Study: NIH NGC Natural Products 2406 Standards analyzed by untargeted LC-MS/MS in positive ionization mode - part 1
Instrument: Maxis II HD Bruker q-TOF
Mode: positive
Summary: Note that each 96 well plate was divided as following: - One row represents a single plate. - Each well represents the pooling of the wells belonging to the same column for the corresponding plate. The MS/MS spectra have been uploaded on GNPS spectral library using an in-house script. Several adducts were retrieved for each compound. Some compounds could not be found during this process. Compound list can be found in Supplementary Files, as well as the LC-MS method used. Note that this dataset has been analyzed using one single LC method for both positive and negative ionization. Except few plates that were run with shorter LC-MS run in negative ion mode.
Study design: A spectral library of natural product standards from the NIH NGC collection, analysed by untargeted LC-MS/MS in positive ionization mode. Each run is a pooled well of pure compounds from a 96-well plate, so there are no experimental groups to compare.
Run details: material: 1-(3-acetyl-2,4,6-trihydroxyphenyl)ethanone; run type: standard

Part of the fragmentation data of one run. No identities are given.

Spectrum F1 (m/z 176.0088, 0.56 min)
| m/z | rel. int. |
|---|---|
| 76.997 | 145 |
| 86.003 | 646 |
| 88.996 | 51 |
| 94.969 | 64 |
| 95.008 | 930 |
| 95.948 | 69 |
| 95.999 | 240 |
| 104.014 | 999 |
| 105.015 | 101 |
| 107.005 | 71 |
| 107.989 | 63 |
| 109.991 | 80 |
| 116.005 | 577 |
| 125.010 | 262 |

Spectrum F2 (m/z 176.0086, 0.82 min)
| m/z | rel. int. |
|---|---|
| 76.995 | 91 |
| 85.869 | 89 |
| 86.003 | 386 |
| 95.009 | 999 |
| 95.996 | 236 |
| 97.004 | 105 |
| 104.014 | 929 |
| 105.012 | 135 |
| 108.008 | 67 |
| 110.073 | 107 |
| 116.005 | 411 |
| 116.995 | 117 |
| 125.010 | 571 |
| 146.004 | 110 |

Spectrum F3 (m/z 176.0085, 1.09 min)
| m/z | rel. int. |
|---|---|
| 76.996 | 81 |
| 85.961 | 44 |
| 86.006 | 244 |
| 86.993 | 57 |
| 95.009 | 999 |
| 95.997 | 88 |
| 97.006 | 41 |
| 99.006 | 44 |
| 104.014 | 237 |
| 116.004 | 107 |
| 118.032 | 45 |
| 125.009 | 226 |
| 146.006 | 120 |
| 156.987 | 52 |

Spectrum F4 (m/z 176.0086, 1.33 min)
| m/z | rel. int. |
|---|---|
| 76.997 | 66 |
| 86.004 | 208 |
| 86.997 | 122 |
| 95.009 | 999 |
| 96.002 | 198 |
| 97.002 | 87 |
| 104.013 | 443 |
| 107.989 | 38 |
| 116.005 | 289 |
| 126.006 | 39 |
| 129.005 | 41 |
| 137.011 | 49 |
| 146.007 | 103 |
| 156.986 | 49 |

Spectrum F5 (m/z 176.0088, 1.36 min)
| m/z | rel. int. |
|---|---|
| 86.001 | 149 |
| 86.992 | 141 |
| 95.008 | 999 |
| 96.000 | 151 |
| 104.014 | 425 |
| 105.019 | 43 |
| 106.011 | 33 |
| 116.006 | 181 |
| 116.148 | 34 |
| 118.993 | 54 |
| 120.964 | 41 |
| 125.011 | 150 |
| 146.005 | 135 |
| 147.010 | 31 |

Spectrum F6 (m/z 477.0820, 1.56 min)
| m/z | rel. int. |
|---|---|
| 79.021 | 77 |
| 128.985 | 54 |
| 179.033 | 999 |
| 180.035 | 63 |
| 219.020 | 75 |
| 237.026 | 232 |
| 271.012 | 140 |
| 272.018 | 57 |
| 307.013 | 94 |
| 331.009 | 53 |
| 341.087 | 101 |
| 397.042 | 296 |
| 415.052 | 78 |
| 457.047 | 175 |

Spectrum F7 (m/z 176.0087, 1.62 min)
| m/z | rel. int. |
|---|---|
| 76.986 | 76 |
| 86.002 | 75 |
| 86.994 | 69 |
| 95.009 | 999 |
| 95.997 | 178 |
| 99.005 | 75 |
| 102.952 | 48 |
| 103.133 | 91 |
| 104.013 | 430 |
| 107.000 | 61 |
| 109.986 | 131 |
| 116.006 | 222 |
| 117.002 | 79 |
| 125.010 | 194 |

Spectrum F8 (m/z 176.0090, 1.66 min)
| m/z | rel. int. |
|---|---|
| 86.004 | 502 |
| 86.994 | 177 |
| 95.008 | 999 |
| 95.090 | 109 |
| 95.999 | 330 |
| 97.002 | 66 |
| 104.015 | 647 |
| 105.013 | 70 |
| 109.025 | 56 |
| 116.006 | 361 |
| 116.996 | 109 |
| 125.011 | 404 |
| 147.001 | 57 |
| 158.996 | 47 |

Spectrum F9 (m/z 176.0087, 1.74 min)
| m/z | rel. int. |
|---|---|
| 86.003 | 77 |
| 86.992 | 97 |
| 95.008 | 999 |
| 96.008 | 47 |
| 104.013 | 512 |
| 109.986 | 50 |
| 116.005 | 113 |
| 125.012 | 51 |
| 146.009 | 79 |

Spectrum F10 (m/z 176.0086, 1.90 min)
| m/z | rel. int. |
|---|---|
| 76.994 | 63 |
| 86.003 | 229 |
| 86.989 | 120 |
| 95.009 | 999 |
| 96.008 | 131 |
| 104.014 | 511 |
| 107.000 | 34 |
| 116.006 | 127 |
| 116.992 | 58 |
| 117.997 | 49 |
| 134.016 | 32 |
| 136.963 | 31 |
| 138.971 | 36 |

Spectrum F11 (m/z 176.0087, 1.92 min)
| m/z | rel. int. |
|---|---|
| 77.988 | 31 |
| 86.002 | 199 |
| 86.991 | 67 |
| 95.009 | 999 |
| 95.049 | 36 |
| 95.997 | 69 |
| 104.013 | 526 |
| 107.002 | 42 |
| 116.005 | 186 |
| 146.005 | 85 |

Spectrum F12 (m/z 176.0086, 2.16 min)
| m/z | rel. int. |
|---|---|
| 74.926 | 51 |
| 86.003 | 388 |
| 86.993 | 115 |
| 95.009 | 999 |
| 95.998 | 116 |
| 104.013 | 556 |
| 107.989 | 57 |
| 109.972 | 45 |
| 111.015 | 56 |
| 116.006 | 212 |
| 125.011 | 195 |
| 126.001 | 69 |
| 138.969 | 56 |
| 146.007 | 149 |

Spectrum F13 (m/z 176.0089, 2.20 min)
| m/z | rel. int. |
|---|---|
| 77.000 | 87 |
| 77.986 | 36 |
| 86.004 | 314 |
| 87.996 | 59 |
| 89.996 | 42 |
| 95.009 | 999 |
| 97.000 | 41 |
| 99.006 | 54 |
| 104.013 | 384 |
| 105.006 | 33 |
| 116.005 | 270 |
| 118.989 | 50 |
| 125.011 | 108 |
| 146.006 | 61 |

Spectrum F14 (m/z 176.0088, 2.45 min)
| m/z | rel. int. |
|---|---|
| 76.998 | 76 |
| 86.004 | 299 |
| 86.988 | 41 |
| 94.987 | 42 |
| 95.009 | 999 |
| 96.001 | 100 |
| 97.005 | 51 |
| 104.015 | 488 |
| 116.004 | 347 |
| 125.011 | 185 |
| 129.008 | 44 |
| 146.007 | 89 |

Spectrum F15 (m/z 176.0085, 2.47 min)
| m/z | rel. int. |
|---|---|
| 86.005 | 289 |
| 86.993 | 92 |
| 95.010 | 999 |
| 95.983 | 49 |
| 96.000 | 211 |
| 104.013 | 470 |
| 116.005 | 215 |
| 120.964 | 95 |
| 125.010 | 147 |
| 146.005 | 58 |

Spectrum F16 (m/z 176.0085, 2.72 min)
| m/z | rel. int. |
|---|---|
| 86.003 | 409 |
| 86.994 | 98 |
| 95.009 | 999 |
| 96.001 | 96 |
| 104.014 | 596 |
| 105.010 | 49 |
| 116.005 | 228 |
| 116.996 | 105 |
| 125.009 | 71 |
| 137.967 | 31 |
| 138.973 | 45 |
| 146.005 | 140 |
| 147.007 | 47 |

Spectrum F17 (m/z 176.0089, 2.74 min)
| m/z | rel. int. |
|---|---|
| 76.996 | 79 |
| 77.986 | 74 |
| 85.967 | 37 |
| 86.003 | 195 |
| 87.004 | 57 |
| 95.009 | 999 |
| 96.000 | 124 |
| 104.014 | 255 |
| 116.005 | 223 |
| 125.010 | 132 |
| 146.008 | 75 |

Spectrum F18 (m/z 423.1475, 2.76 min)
| m/z | rel. int. |
|---|---|
| 79.020 | 326 |
| 155.085 | 96 |
| 207.115 | 80 |
| 225.127 | 96 |
| 235.109 | 77 |
| 239.069 | 169 |
| 253.121 | 266 |
| 281.116 | 651 |
| 282.119 | 111 |
| 299.129 | 665 |
| 327.122 | 590 |
| 328.123 | 106 |
| 345.132 | 999 |
| 346.137 | 163 |

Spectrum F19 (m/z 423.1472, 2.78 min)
| m/z | rel. int. |
|---|---|
| 79.022 | 391 |
| 95.046 | 124 |
| 143.083 | 140 |
| 145.063 | 115 |
| 167.083 | 105 |
| 199.078 | 98 |
| 225.126 | 148 |
| 253.123 | 205 |
| 281.119 | 528 |
| 282.119 | 109 |
| 299.130 | 714 |
| 327.121 | 793 |
| 345.134 | 999 |
| 346.136 | 165 |

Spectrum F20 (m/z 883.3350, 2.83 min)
| m/z | rel. int. |
|---|---|
| 270.052 | 72 |
| 298.046 | 106 |
| 316.059 | 75 |
| 331.081 | 999 |
| 332.085 | 129 |

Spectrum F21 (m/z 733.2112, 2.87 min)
| m/z | rel. int. |
|---|---|
| 152.082 | 31 |
| 255.155 | 32 |
| 270.053 | 161 |
| 287.046 | 31 |
| 298.045 | 113 |
| 311.108 | 39 |
| 329.102 | 31 |
| 331.028 | 32 |
| 331.080 | 999 |
| 332.087 | 111 |
| 371.110 | 72 |
| 403.148 | 43 |
| 592.594 | 46 |

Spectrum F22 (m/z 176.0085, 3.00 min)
| m/z | rel. int. |
|---|---|
| 77.988 | 135 |
| 86.003 | 305 |
| 86.991 | 190 |
| 95.009 | 999 |
| 95.999 | 243 |
| 96.999 | 65 |
| 99.983 | 39 |
| 103.947 | 56 |
| 104.014 | 854 |
| 107.000 | 81 |
| 116.005 | 405 |
| 125.010 | 221 |
| 126.009 | 63 |
| 146.006 | 93 |

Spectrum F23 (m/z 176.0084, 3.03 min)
| m/z | rel. int. |
|---|---|
| 76.998 | 42 |
| 77.986 | 39 |
| 86.002 | 191 |
| 95.009 | 999 |
| 95.998 | 119 |
| 104.014 | 571 |
| 107.022 | 42 |
| 116.006 | 196 |
| 125.011 | 53 |
| 146.007 | 86 |

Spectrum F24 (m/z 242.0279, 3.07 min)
| m/z | rel. int. |
|---|---|
| 79.022 | 645 |
| 129.019 | 494 |
| 138.026 | 923 |
| 143.020 | 610 |
| 152.021 | 949 |
| 173.020 | 443 |
| 177.005 | 507 |
| 195.018 | 752 |
| 203.025 | 334 |
| 223.028 | 504 |
| 225.012 | 437 |
| 229.038 | 314 |
| 230.998 | 999 |
| 231.999 | 370 |

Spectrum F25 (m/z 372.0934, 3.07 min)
| m/z | rel. int. |
|---|---|
| 109.099 | 248 |
| 232.036 | 594 |
| 247.060 | 492 |
| 259.062 | 927 |
| 260.036 | 362 |
| 275.053 | 999 |
| 287.053 | 420 |
| 290.052 | 296 |
| 305.065 | 423 |
| 313.072 | 352 |
| 325.069 | 729 |
| 327.082 | 288 |
| 355.118 | 819 |
| 372.093 | 586 |

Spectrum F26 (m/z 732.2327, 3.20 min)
| m/z | rel. int. |
|---|---|
| 301.067 | 37 |
| 327.084 | 108 |
| 342.107 | 42 |
| 357.133 | 999 |
| 358.136 | 225 |
| 379.113 | 38 |
| 431.102 | 32 |
| 435.095 | 41 |
| 449.113 | 87 |
| 554.170 | 135 |
| 554.673 | 107 |

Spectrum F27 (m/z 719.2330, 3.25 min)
| m/z | rel. int. |
|---|---|
| 305.047 | 301 |
| 357.130 | 418 |
| 361.105 | 348 |
| 553.110 | 369 |
| 554.111 | 200 |
| 585.135 | 419 |
| 586.143 | 148 |
| 603.146 | 124 |
| 609.135 | 309 |
| 625.172 | 117 |
| 669.197 | 113 |
| 701.223 | 434 |
| 702.222 | 204 |
| 719.228 | 999 |

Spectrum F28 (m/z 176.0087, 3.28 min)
| m/z | rel. int. |
|---|---|
| 76.997 | 36 |
| 77.989 | 64 |
| 86.004 | 446 |
| 87.998 | 32 |
| 92.964 | 39 |
| 95.009 | 999 |
| 96.009 | 91 |
| 96.995 | 41 |
| 98.999 | 34 |
| 104.014 | 424 |
| 104.996 | 33 |
| 116.005 | 97 |
| 125.010 | 62 |
| 146.007 | 102 |

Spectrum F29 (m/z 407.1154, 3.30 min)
| m/z | rel. int. |
|---|---|
| 199.039 | 43 |
| 227.033 | 52 |
| 241.051 | 63 |
| 255.027 | 166 |
| 267.101 | 61 |
| 269.047 | 84 |
| 273.039 | 377 |
| 274.041 | 37 |
| 287.054 | 177 |
| 296.068 | 36 |
| 311.089 | 137 |
| 312.089 | 70 |
| 329.103 | 999 |
| 330.107 | 147 |

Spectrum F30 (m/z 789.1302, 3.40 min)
| m/z | rel. int. |
|---|---|
| 154.074 | 265 |
| 155.081 | 316 |
| 183.076 | 999 |
| 228.113 | 528 |
| 256.106 | 137 |
| 282.122 | 242 |
| 284.103 | 714 |
| 298.118 | 302 |
| 299.126 | 139 |
| 300.132 | 229 |
| 348.048 | 646 |
| 400.153 | 256 |
| 629.164 | 196 |
| 647.176 | 288 |

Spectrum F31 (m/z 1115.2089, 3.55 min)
| m/z | rel. int. |
|---|---|
| 97.063 | 34 |
| 275.056 | 135 |
| 303.052 | 87 |
| 305.066 | 116 |
| 327.123 | 68 |
| 355.119 | 73 |
| 373.129 | 999 |
| 374.133 | 203 |

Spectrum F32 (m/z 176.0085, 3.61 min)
| m/z | rel. int. |
|---|---|
| 86.004 | 239 |
| 86.995 | 90 |
| 95.010 | 999 |
| 95.998 | 126 |
| 104.014 | 438 |
| 116.007 | 201 |
| 116.150 | 31 |
| 125.010 | 114 |
| 138.970 | 34 |
| 146.008 | 32 |

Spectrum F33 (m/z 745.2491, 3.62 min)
| m/z | rel. int. |
|---|---|
| 183.077 | 88 |
| 228.116 | 117 |
| 275.054 | 223 |
| 276.060 | 78 |
| 284.107 | 167 |
| 285.110 | 165 |
| 300.135 | 65 |
| 301.139 | 66 |
| 305.066 | 71 |
| 348.050 | 110 |
| 350.051 | 76 |
| 355.113 | 85 |
| 373.128 | 999 |
| 374.132 | 195 |

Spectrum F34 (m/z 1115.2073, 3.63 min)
| m/z | rel. int. |
|---|---|
| 97.065 | 39 |
| 275.054 | 175 |
| 287.057 | 35 |
| 290.042 | 40 |
| 303.049 | 61 |
| 305.064 | 115 |
| 327.122 | 53 |
| 355.118 | 46 |
| 373.129 | 999 |
| 374.132 | 148 |

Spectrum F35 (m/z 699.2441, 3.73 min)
| m/z | rel. int. |
|---|---|
| 357.139 | 58 |
| 547.183 | 41 |
| 550.175 | 35 |
| 565.197 | 38 |
| 580.146 | 31 |
| 580.218 | 999 |
| 581.224 | 318 |
| 582.228 | 49 |
| 667.229 | 209 |
| 668.231 | 45 |

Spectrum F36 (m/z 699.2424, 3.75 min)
| m/z | rel. int. |
|---|---|
| 301.067 | 40 |
| 343.125 | 40 |
| 547.175 | 31 |
| 565.188 | 53 |
| 580.127 | 35 |
| 580.214 | 999 |
| 581.221 | 275 |
| 582.227 | 53 |
| 667.227 | 164 |

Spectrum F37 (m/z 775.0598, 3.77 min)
| m/z | rel. int. |
|---|---|
| 127.085 | 95 |
| 154.074 | 262 |
| 155.077 | 355 |
| 183.076 | 999 |
| 184.079 | 302 |
| 257.118 | 87 |
| 266.089 | 89 |
| 282.122 | 405 |
| 284.103 | 472 |
| 300.132 | 241 |
| 348.046 | 356 |
| 629.166 | 390 |
| 630.180 | 116 |
| 647.175 | 354 |

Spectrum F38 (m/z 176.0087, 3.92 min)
| m/z | rel. int. |
|---|---|
| 76.997 | 147 |
| 86.002 | 237 |
| 86.986 | 75 |
| 95.008 | 999 |
| 95.998 | 124 |
| 104.013 | 478 |
| 106.998 | 77 |
| 116.006 | 416 |
| 120.940 | 75 |
| 125.010 | 261 |
| 126.004 | 82 |
| 137.004 | 72 |
| 146.001 | 75 |

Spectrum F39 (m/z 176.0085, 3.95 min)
| m/z | rel. int. |
|---|---|
| 76.999 | 67 |
| 86.003 | 203 |
| 86.048 | 62 |
| 86.993 | 60 |
| 95.007 | 999 |
| 104.013 | 366 |
| 113.019 | 42 |
| 116.003 | 149 |
| 116.977 | 77 |
| 116.996 | 106 |
| 119.902 | 62 |
| 124.939 | 43 |
| 125.011 | 88 |
| 146.004 | 81 |

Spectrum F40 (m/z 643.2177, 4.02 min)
| m/z | rel. int. |
|---|---|
| 325.140 | 908 |
| 326.148 | 283 |
| 425.098 | 113 |
| 471.126 | 123 |
| 499.126 | 249 |
| 500.146 | 120 |
| 517.150 | 200 |
| 545.144 | 455 |
| 573.138 | 134 |
| 599.193 | 110 |
| 601.170 | 999 |
| 602.182 | 365 |
| 625.191 | 125 |
| 643.212 | 243 |

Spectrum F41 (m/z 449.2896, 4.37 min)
| m/z | rel. int. |
|---|---|
| 117.033 | 368 |
| 118.040 | 48 |
| 145.028 | 721 |
| 146.032 | 51 |
| 149.062 | 127 |
| 177.055 | 999 |
| 178.056 | 146 |

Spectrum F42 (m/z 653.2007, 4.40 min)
| m/z | rel. int. |
|---|---|
| 237.089 | 102 |
| 285.113 | 111 |
| 297.038 | 62 |
| 327.124 | 215 |
| 353.098 | 73 |
| 511.140 | 74 |
| 523.139 | 60 |
| 565.188 | 117 |
| 580.206 | 292 |
| 581.225 | 145 |
| 582.209 | 68 |
| 609.214 | 210 |
| 610.239 | 64 |
| 653.203 | 999 |

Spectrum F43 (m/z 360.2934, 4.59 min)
| m/z | rel. int. |
|---|---|
| 72.081 | 48 |
| 79.020 | 999 |
| 79.050 | 46 |
| 81.017 | 101 |
| 97.101 | 39 |
| 98.063 | 49 |
| 111.079 | 47 |
| 114.091 | 68 |
| 139.108 | 76 |
| 163.151 | 51 |
| 177.160 | 49 |
| 265.253 | 124 |
| 282.278 | 626 |
| 283.287 | 76 |

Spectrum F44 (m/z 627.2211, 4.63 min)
| m/z | rel. int. |
|---|---|
| 271.097 | 32 |
| 311.092 | 44 |
| 327.121 | 102 |
| 457.131 | 37 |
| 535.175 | 33 |
| 562.168 | 37 |
| 567.194 | 38 |
| 580.178 | 68 |
| 595.197 | 999 |
| 596.198 | 314 |

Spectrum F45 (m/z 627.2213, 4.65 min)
| m/z | rel. int. |
|---|---|
| 241.081 | 32 |
| 271.095 | 45 |
| 313.104 | 45 |
| 327.119 | 115 |
| 509.159 | 46 |
| 535.170 | 31 |
| 565.151 | 34 |
| 580.177 | 47 |
| 595.196 | 999 |
| 596.204 | 244 |

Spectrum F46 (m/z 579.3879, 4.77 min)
| m/z | rel. int. |
|---|---|
| 145.027 | 360 |
| 149.058 | 109 |
| 177.054 | 999 |
| 178.059 | 56 |
| 521.164 | 47 |
| 522.159 | 34 |
| 549.163 | 46 |
| 561.370 | 33 |
| 564.171 | 43 |

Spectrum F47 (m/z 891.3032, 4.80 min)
| m/z | rel. int. |
|---|---|
| 445.367 | 37 |
| 524.144 | 36 |
| 547.180 | 36 |
| 564.188 | 49 |
| 565.182 | 84 |
| 579.201 | 368 |
| 580.130 | 56 |
| 580.209 | 999 |
| 581.213 | 268 |
| 582.217 | 66 |
| 891.300 | 137 |

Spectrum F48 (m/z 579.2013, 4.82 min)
| m/z | rel. int. |
|---|---|
| 177.054 | 48 |
| 480.143 | 19 |
| 496.170 | 26 |
| 521.160 | 132 |
| 522.164 | 72 |
| 523.164 | 42 |
| 536.190 | 28 |
| 537.188 | 22 |
| 549.153 | 293 |
| 550.158 | 96 |
| 551.211 | 32 |
| 564.179 | 370 |
| 565.185 | 124 |
| 579.200 | 999 |

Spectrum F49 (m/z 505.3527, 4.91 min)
| m/z | rel. int. |
|---|---|
| 117.033 | 274 |
| 118.037 | 35 |
| 145.005 | 70 |
| 145.028 | 752 |
| 146.029 | 34 |
| 149.061 | 171 |
| 177.054 | 999 |
| 178.057 | 125 |

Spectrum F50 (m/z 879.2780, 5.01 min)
| m/z | rel. int. |
|---|---|
| 116.053 | 193 |
| 172.114 | 369 |
| 173.119 | 57 |
| 286.036 | 43 |
| 471.105 | 999 |
| 472.106 | 140 |
| 473.102 | 214 |

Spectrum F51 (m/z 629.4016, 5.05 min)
| m/z | rel. int. |
|---|---|
| 91.056 | 114 |
| 149.133 | 125 |
| 167.053 | 63 |
| 205.196 | 114 |
| 223.061 | 158 |
| 225.046 | 180 |
| 285.008 | 89 |
| 299.061 | 215 |
| 300.062 | 95 |
| 355.071 | 217 |
| 356.071 | 103 |
| 371.099 | 112 |
| 572.380 | 56 |
| 629.403 | 999 |

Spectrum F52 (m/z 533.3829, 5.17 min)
| m/z | rel. int. |
|---|---|
| 117.033 | 116 |
| 145.028 | 580 |
| 146.030 | 45 |
| 149.058 | 99 |
| 177.054 | 999 |
| 178.057 | 97 |

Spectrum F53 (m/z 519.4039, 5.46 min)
| m/z | rel. int. |
|---|---|
| 117.032 | 204 |
| 118.038 | 37 |
| 145.028 | 587 |
| 146.030 | 37 |
| 149.059 | 85 |
| 163.038 | 38 |
| 177.054 | 999 |
| 178.057 | 146 |

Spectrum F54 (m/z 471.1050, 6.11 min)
| m/z | rel. int. |
|---|---|
| 79.017 | 47 |
| 116.053 | 470 |
| 126.931 | 42 |
| 142.072 | 43 |
| 168.978 | 34 |
| 172.114 | 641 |
| 173.117 | 33 |
| 220.999 | 46 |
| 265.037 | 33 |
| 268.032 | 48 |
| 286.027 | 63 |
| 323.789 | 86 |
| 341.235 | 41 |
| 471.105 | 999 |

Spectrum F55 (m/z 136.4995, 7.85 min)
| m/z | rel. int. |
|---|---|
| 77.992 | 479 |
| 86.976 | 264 |
| 86.995 | 228 |
| 95.011 | 999 |
| 95.994 | 349 |
| 97.889 | 237 |
| 118.964 | 156 |

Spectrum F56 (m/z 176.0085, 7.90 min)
| m/z | rel. int. |
|---|---|
| 76.998 | 71 |
| 86.003 | 292 |
| 86.992 | 81 |
| 95.008 | 999 |
| 96.003 | 80 |
| 104.014 | 445 |
| 107.001 | 51 |
| 109.987 | 39 |
| 116.005 | 269 |
| 125.010 | 100 |
| 146.006 | 93 |

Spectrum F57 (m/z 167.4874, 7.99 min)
| m/z | rel. int. |
|---|---|
| 87.024 | 205 |
| 90.997 | 315 |
| 92.994 | 522 |
| 100.000 | 529 |
| 101.998 | 698 |
| 108.016 | 999 |
| 109.005 | 312 |
| 111.005 | 394 |
| 116.978 | 210 |
| 134.989 | 266 |
| 138.020 | 299 |
| 138.988 | 480 |
| 151.998 | 283 |
| 155.953 | 204 |

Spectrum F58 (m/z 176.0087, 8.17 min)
| m/z | rel. int. |
|---|---|
| 76.997 | 34 |
| 86.004 | 311 |
| 86.993 | 136 |
| 87.998 | 92 |
| 95.009 | 999 |
| 95.997 | 85 |
| 96.012 | 60 |
| 97.998 | 69 |
| 99.990 | 44 |
| 104.014 | 646 |
| 104.042 | 42 |
| 106.999 | 41 |
| 116.006 | 413 |
| 125.010 | 171 |

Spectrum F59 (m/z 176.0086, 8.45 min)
| m/z | rel. int. |
|---|---|
| 77.987 | 36 |
| 86.002 | 338 |
| 86.991 | 174 |
| 95.009 | 999 |
| 95.999 | 89 |
| 102.951 | 47 |
| 104.014 | 402 |
| 105.019 | 37 |
| 106.999 | 47 |
| 113.020 | 38 |
| 116.004 | 128 |
| 125.010 | 117 |

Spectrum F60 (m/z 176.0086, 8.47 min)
| m/z | rel. int. |
|---|---|
| 79.018 | 69 |
| 86.002 | 186 |
| 86.992 | 74 |
| 87.993 | 117 |
| 95.009 | 999 |
| 96.003 | 202 |
| 97.010 | 68 |
| 104.014 | 738 |
| 107.000 | 72 |
| 116.006 | 202 |
| 117.004 | 76 |
| 119.015 | 39 |
| 125.010 | 103 |
| 146.006 | 69 |
